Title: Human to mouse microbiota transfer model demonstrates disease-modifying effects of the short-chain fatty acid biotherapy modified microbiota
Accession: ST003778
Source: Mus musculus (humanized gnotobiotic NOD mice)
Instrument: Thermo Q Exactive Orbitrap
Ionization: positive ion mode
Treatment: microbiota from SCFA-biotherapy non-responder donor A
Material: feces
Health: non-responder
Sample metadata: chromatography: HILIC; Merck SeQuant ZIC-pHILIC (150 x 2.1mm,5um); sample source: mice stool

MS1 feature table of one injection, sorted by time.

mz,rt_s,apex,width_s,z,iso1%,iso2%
361.140,458,3.7e6,8,-,-,-
456.332,458,3.6e6,3,-,-,-
332.151,458,3.6e6,6,-,-,-
212.129,458,3.6e6,8,-,-,-
354.154,458,3.6e6,8,-,-,-
363.155,458,3.5e6,9,-,-,-
208.134,458,3.4e6,7,-,-,-
336.254,458,3.3e6,5,-,-,-
330.155,458,3.2e6,6,-,-,-
274.107,458,3.2e6,5,-,-,-
258.145,458,3.2e6,7,-,-,-
452.313,458,3.2e6,5,-,-,-
246.113,458,3.1e6,6,-,-,-
335.160,458,3.1e6,34,-,-,-
334.238,458,3.0e6,7,-,-,-
400.270,458,2.9e6,5,-,-,-
268.130,458,2.9e6,6,-,-,-
384.286,458,2.9e6,6,-,-,-
379.151,458,2.8e6,14,-,-,-
368.291,458,2.8e6,5,-,-,-
200.140,458,2.8e6,8,-,-,-
310.147,458,2.8e6,8,-,-,-
450.177,458,2.7e6,5,1,43,-
444.296,458,2.7e6,5,-,-,-
250.144,458,2.7e6,11,-,-,-
350.123,458,2.6e6,8,-,-,-
412.305,458,2.6e6,5,-,-,-
318.133,458,2.6e6,6,-,-,-
301.119,458,2.5e6,5,-,-,-
198.113,458,2.5e6,7,-,-,-
266.139,458,2.5e6,22,-,-,-
257.150,458,2.5e6,14,-,-,-
308.259,458,2.5e6,5,-,-,-
350.208,458,2.5e6,8,-,-,-
298.097,458,2.4e6,5,-,-,-
316.118,458,2.4e6,8,-,-,-
356.171,458,2.3e6,6,-,-,-
466.291,458,2.3e6,8,-,-,-
374.253,458,2.3e6,5,-,-,-
408.166,458,2.3e6,8,-,-,-
